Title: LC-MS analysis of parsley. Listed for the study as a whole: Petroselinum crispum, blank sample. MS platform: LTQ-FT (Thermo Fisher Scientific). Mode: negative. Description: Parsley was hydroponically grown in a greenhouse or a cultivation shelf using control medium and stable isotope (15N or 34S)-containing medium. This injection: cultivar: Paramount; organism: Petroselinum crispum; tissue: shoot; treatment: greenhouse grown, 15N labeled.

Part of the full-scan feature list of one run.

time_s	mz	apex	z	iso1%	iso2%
2326	389.1823	5.0e4	1	17	-
2326	433.1723	5.0e4	1	24	-
2326	971.3785	4.6e4	1	45	-
2326	435.1879	3.2e4	1	17	-
2326	477.1047	2.8e4	1	34	-
2326	867.3514	2.5e4	1	43	-
2326	745.2025	2.2e4	1	42	-
2326	526.2168	1.8e4	-	-	-
2326	650.0113	1.7e4	-	-	-
2328	713.3034	9.0e4	1	34	8
2328	791.3348	8.6e4	1	41	10
2328	1165.3857	7.1e4	1	56	23
2328	821.3818	4.8e4	1	34	-
2328	1191.4008	3.4e4	1	59	-
2328	526.2243	2.1e4	-	-	-
2328	581.6074	2.1e4	-	-	-
2328	1421.3156	1.9e4	1	69	26
2328	650.0322	1.9e4	-	-	-
2330	873.3982	5.3e4	1	44	-
2330	899.4144	2.8e4	1	39	-
2330	563.1627	2.5e4	1	25	-
2330	581.2099	2.4e4	1	41	-
2330	711.2875	2.0e4	1	38	-
2330	567.1938	1.7e4	-	-	-
2332	375.1665	6.7e4	-	-	-
2332	1135.3742	2.5e4	1	73	-
2332	1083.3587	2.2e4	1	46	-
2332	739.1885	2.1e4	1	44	-
2332	581.6158	2.0e4	-	-	-
2334	699.2511	6.4e4	1	35	8
2334	419.1024	4.1e4	-	-	-
2334	593.1519	3.5e4	1	29	-
2334	651.2907	3.4e4	1	21	-
2334	803.3925	2.4e4	1	52	-
2334	825.3402	2.4e4	1	36	-
2334	650.0407	1.8e4	-	-	-
2334	605.2856	1.8e4	-	-	-
2336	619.1885	3.9e4	1	30	-
2336	827.1894	3.1e4	1	40	-
2338	683.1469	5.4e4	1	29	7
2338	385.1145	2.8e4	1	20	-
2338	361.1509	2.3e4	-	-	-
2338	364.1700	1.8e4	-	-	-
2340	671.2773	2.3e4	1	33	-
2340	1239.4365	2.0e4	1	90	35
2340	493.1930	1.8e4	1	20	-
2342	817.2199	2.9e4	1	59	-
2342	845.2145	2.7e4	1	39	-
2342	827.3922	2.1e4	1	39	-
2342	1163.3844	1.9e4	1	43	-
2344	639.1574	5.2e4	1	24	-
2344	335.1351	5.1e4	1	15	-
2344	361.1509	4.3e4	1	17	-
2344	519.2452	3.6e4	-	-	-
2344	521.1882	2.6e4	1	18	-
2344	665.1940	2.4e4	1	29	-
2344	1263.4372	2.0e4	1	73	36
2346	449.1095	5.8e4	1	22	-
2346	551.1778	5.1e4	1	27	-
2346	489.1620	2.8e4	1	28	-
2346	431.1564	2.3e4	-	-	-
2346	1127.3262	1.9e4	1	48	-
2346	543.1361	1.7e4	1	27	-
2348	517.1569	2.4e4	1	22	-
2348	483.2090	2.0e4	1	23	-
2348	495.1148	1.7e4	-	-	-
2350	791.3349	3.1e4	1	50	-
2350	563.1623	2.6e4	1	26	-
2350	501.1620	1.8e4	1	21	-
2350	767.3342	1.7e4	1	34	-
2352	325.1328	2.4e4	-	-	-
2354	715.3185	7.4e4	1	32	9
2354	221.0492	6.9e4	-	-	-
2354	563.2351	6.4e4	1	25	-
2354	503.1776	6.0e4	1	23	-
2354	461.1258	2.4e4	1	22	-
2354	341.1246	2.0e4	-	-	-
2356	655.2250	5.2e4	1	28	-
2356	789.3186	3.3e4	1	34	-
2356	559.2038	3.1e4	1	35	-
2356	609.2596	2.3e4	1	34	-
2356	709.3654	1.9e4	1	43	-
2356	847.3613	1.9e4	1	47	-
2356	741.3010	1.7e4	1	32	-
2358	839.3917	2.3e4	1	49	-
2358	895.4182	1.9e4	1	50	-
2358	991.2560	1.8e4	1	45	-
2360	481.2661	5.0e4	1	25	-
2360	835.3244	3.8e4	1	43	15
2360	549.1656	2.8e4	1	26	-
2360	355.1040	2.0e4	-	-	-
2362	1027.3306	4.3e4	1	49	-
2362	591.1936	3.5e4	1	31	-
2365	729.2644	9.5e4	1	33	4
2365	1023.2620	5.5e4	1	45	16
2365	371.1352	2.0e4	-	-	-
2367	583.2040	5.5e4	1	30	-
2367	713.3028	3.8e4	1	31	-
2367	1001.2621	2.5e4	1	52	-
2367	371.0988	2.5e4	-	-	-
2367	527.1636	2.0e4	1	23	-
2369	1203.3633	6.4e4	1	52	19
2369	381.1770	6.2e4	-	-	-
2369	447.0939	5.1e4	1	26	-
2369	489.1045	3.7e4	1	32	-
2369	695.6487	3.1e4	-	-	-
2369	581.6393	1.9e4	-	-	-
2369	1233.3526	1.8e4	1	66	-
2369	526.2472	1.8e4	-	-	-
2369	1041.3107	1.7e4	1	48	-
2371	691.3008	7.3e4	1	34	7
2371	1173.3532	2.8e4	1	52	22
2371	805.3502	1.9e4	1	40	-
2374	1077.3315	9.8e4	1	45	15
2374	857.2001	9.7e4	1	33	11
2374	1157.3582	5.4e4	1	59	22
2374	817.3145	1.9e4	1	38	-
2375	817.3867	5.6e4	1	41	-
2375	603.2335	4.1e4	1	20	-
2375	699.2539	3.7e4	1	34	18
2375	437.1669	2.9e4	1	22	-
2375	811.1944	2.7e4	1	39	24
2375	823.3612	2.4e4	1	46	-
2375	581.6191	2.3e4	-	-	-
2375	526.2295	2.1e4	-	-	-
2375	1015.4437	1.7e4	-	-	-
2377	679.1522	4.5e4	1	35	-
2377	813.3766	4.2e4	1	42	-
2377	683.2594	4.2e4	1	27	-
2377	593.1517	3.3e4	-	-	-
2377	777.3186	2.3e4	1	47	-
2377	985.4142	2.1e4	1	51	-
2377	650.0391	1.9e4	-	-	-
2379	499.2037	2.2e4	-	-	-
2379	507.1993	1.9e4	1	36	-
2381	969.4189	9.4e4	1	47	12
2381	917.3302	3.7e4	1	45	-
2381	913.3205	2.3e4	1	30	-
2381	1015.4216	2.1e4	1	50	-
2381	526.2107	2.0e4	-	-	-
2383	487.1462	9.4e4	-	-	-
2383	1111.3509	8.2e4	1	48	18
2383	1107.3415	4.6e4	1	54	19
2383	1233.3739	3.0e4	1	56	21
2383	669.1678	2.5e4	1	34	-
2383	993.3471	2.4e4	1	62	28
2383	581.6123	2.1e4	-	-	-
2383	526.2222	2.1e4	-	-	-
2386	459.1876	8.3e4	-	-	-
2386	1187.3685	6.5e4	1	52	25
2386	477.1044	3.8e4	1	19	-
2386	449.1671	3.6e4	1	19	-
2386	695.3165	2.2e4	1	28	-
2386	545.2013	1.9e4	1	26	-
2386	519.1151	1.8e4	1	32	-
2386	553.1571	1.7e4	-	-	-
2388	649.2355	3.6e4	1	34	-
2388	567.2663	2.1e4	-	-	-
2390	497.2244	6.2e4	1	22	-
2390	665.1367	2.1e4	1	29	-
2390	439.1826	2.0e4	-	-	-
2390	488.1496	1.9e4	-	-	-
2392	551.1778	2.1e4	1	33	-
2392	629.2093	2.0e4	1	30	-
2392	401.1854	2.0e4	-	-	-
2394	499.1593	6.1e4	1	22	-
2394	393.1772	1.8e4	-	-	-
2397	775.2668	3.6e4	1	33	-
2397	563.2351	3.6e4	-	-	-
2399	547.2403	5.6e4	1	22	-
2399	379.1978	4.6e4	1	18	-
2401	779.2770	4.0e4	1	42	-
2403	795.3294	4.2e4	1	36	-
2403	571.2254	2.3e4	1	23	-
2403	839.3195	2.2e4	1	35	-
2403	1011.3919	2.0e4	1	60	-
2403	593.2820	1.7e4	1	23	-
2403	537.1984	1.7e4	1	33	-
2406	289.1296	2.9e4	1	17	-
2406	965.3882	2.4e4	1	56	-
2406	449.1094	2.3e4	1	27	-
2406	679.2827	2.2e4	1	43	-
2406	803.3563	1.7e4	-	-	-
2408	485.2246	3.4e4	-	-	-
2408	721.3292	3.1e4	1	36	-
2408	439.2190	2.5e4	-	-	-
2408	327.1089	2.0e4	-	-	-
2408	893.4035	1.9e4	1	57	-
2408	767.2985	1.8e4	1	33	-
2408	1231.3588	1.7e4	1	46	-
2410	529.1206	5.6e4	1	24	-
2410	1113.3672	3.5e4	1	40	15
2410	339.0856	3.2e4	1	19	-
2410	483.1151	3.0e4	1	20	-
2410	679.1523	2.5e4	-	-	-
2410	595.2247	2.2e4	1	30	-
2410	891.3883	2.1e4	1	37	-
2410	619.2613	1.9e4	1	40	-
2410	519.1150	1.8e4	-	-	-
2412	967.4036	6.0e4	1	44	-
